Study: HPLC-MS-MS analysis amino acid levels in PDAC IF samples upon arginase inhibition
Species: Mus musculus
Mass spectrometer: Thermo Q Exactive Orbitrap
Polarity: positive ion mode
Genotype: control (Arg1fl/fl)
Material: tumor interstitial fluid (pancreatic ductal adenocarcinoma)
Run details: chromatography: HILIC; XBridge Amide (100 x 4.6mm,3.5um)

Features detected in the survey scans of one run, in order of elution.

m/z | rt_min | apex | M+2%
103.552 | 3.54 | 1.9e5 | -
108.577 | 3.54 | 1.7e5 | -
427.266 | 3.54 | 1.7e5 | -
388.342 | 3.54 | 1.5e5 | -
443.333 | 3.54 | 1.4e5 | -
357.111 | 3.54 | 1.4e5 | -
330.146 | 3.54 | 1.4e5 | -
229.143 | 3.54 | 1.3e5 | -
294.206 | 3.54 | 1.1e5 | -
99.559 | 3.54 | 1.0e5 | -
94.063 | 3.54 | 1.0e5 | -
452.336 | 3.54 | 9.5e4 | -
174.136 | 3.54 | 8.5e4 | -
133.101 | 3.54 | 6.9e4 | -
176.113 | 3.54 | 6.9e4 | -
331.284 | 3.57 | 7.6e5 | -
340.084 | 3.57 | 6.1e5 | -
438.378 | 3.57 | 3.4e5 | -
401.325 | 3.57 | 3.2e5 | -
459.307 | 3.57 | 2.3e5 | -
448.362 | 3.57 | 2.0e5 | -
336.310 | 3.57 | 2.0e5 | -
496.420 | 3.57 | 1.9e5 | -
291.193 | 3.57 | 1.9e5 | -
350.326 | 3.57 | 1.9e5 | -
370.331 | 3.57 | 1.8e5 | -
332.149 | 3.57 | 1.6e5 | -
364.341 | 3.57 | 1.5e5 | -
326.305 | 3.57 | 1.4e5 | -
328.321 | 3.57 | 1.3e5 | -
473.321 | 3.57 | 1.3e5 | -
429.226 | 3.57 | 1.3e5 | -
462.353 | 3.57 | 1.3e5 | -
366.300 | 3.57 | 1.1e5 | -
149.060 | 3.57 | 1.0e5 | -
421.316 | 3.57 | 1.0e5 | -
91.054 | 3.57 | 8.9e4 | -
360.180 | 3.57 | 6.8e4 | -
60.064 | 3.57 | 5.4e4 | -
397.200 | 3.59 | 8.7e5 | -
474.414 | 3.59 | 6.6e5 | -
299.258 | 3.59 | 6.4e5 | -
299.148 | 3.59 | 5.9e5 | -
453.200 | 3.59 | 5.1e5 | -
482.404 | 3.59 | 3.4e5 | -
103.802 | 3.59 | 3.2e5 | -
424.363 | 3.59 | 2.7e5 | -
198.052 | 3.59 | 2.7e5 | -
457.171 | 3.59 | 2.5e5 | -
489.317 | 3.59 | 2.2e5 | -
453.209 | 3.59 | 2.0e5 | -
279.123 | 3.59 | 1.9e5 | -
394.352 | 3.59 | 1.8e5 | -
165.076 | 3.59 | 1.8e5 | -
313.273 | 3.59 | 1.7e5 | -
389.675 | 3.59 | 1.6e5 | -
117.070 | 3.59 | 1.4e5 | -
391.164 | 3.59 | 1.4e5 | -
132.081 | 3.59 | 1.3e5 | -
97.579 | 3.59 | 1.0e5 | -
385.331 | 3.59 | 1.0e5 | -
263.237 | 3.59 | 1.0e5 | -
98.571 | 3.59 | 9.7e4 | -
374.325 | 3.59 | 8.4e4 | -
429.318 | 3.59 | 8.3e4 | -
104.052 | 3.59 | 7.8e4 | -
114.893 | 3.59 | 7.1e4 | -
468.389 | 3.61 | 3.1e5 | -
108.058 | 3.61 | 3.0e5 | -
453.140 | 3.61 | 2.9e5 | -
253.252 | 3.61 | 2.5e5 | -
445.292 | 3.61 | 1.9e5 | -
96.922 | 3.61 | 1.4e5 | -
381.315 | 3.61 | 1.3e5 | -
440.201 | 3.61 | 1.1e5 | -
129.054 | 3.61 | 1.1e5 | -
340.292 | 3.61 | 1.1e5 | -
262.201 | 3.61 | 1.1e5 | -
487.359 | 3.61 | 9.3e4 | -
115.054 | 3.61 | 6.3e4 | -
121.065 | 3.63 | 3.1e5 | -
384.772 | 3.63 | 2.1e5 | -
176.107 | 3.63 | 1.9e5 | -
107.085 | 3.63 | 1.6e5 | -
127.039 | 3.63 | 1.3e5 | -
352.306 | 3.63 | 1.1e5 | -
376.303 | 3.63 | 9.4e4 | -
397.292 | 3.66 | 7.4e5 | -
432.262 | 3.66 | 6.9e5 | -
327.253 | 3.66 | 5.0e5 | -
118.065 | 3.66 | 3.1e5 | -
136.084 | 3.66 | 2.8e5 | -
265.252 | 3.66 | 2.7e5 | -
345.263 | 3.66 | 2.5e5 | -
113.290 | 3.66 | 2.0e5 | -
281.102 | 3.66 | 1.8e5 | -
369.169 | 3.66 | 1.8e5 | -
432.294 | 3.66 | 1.4e5 | -
432.285 | 3.66 | 1.3e5 | -
388.305 | 3.66 | 1.3e5 | -
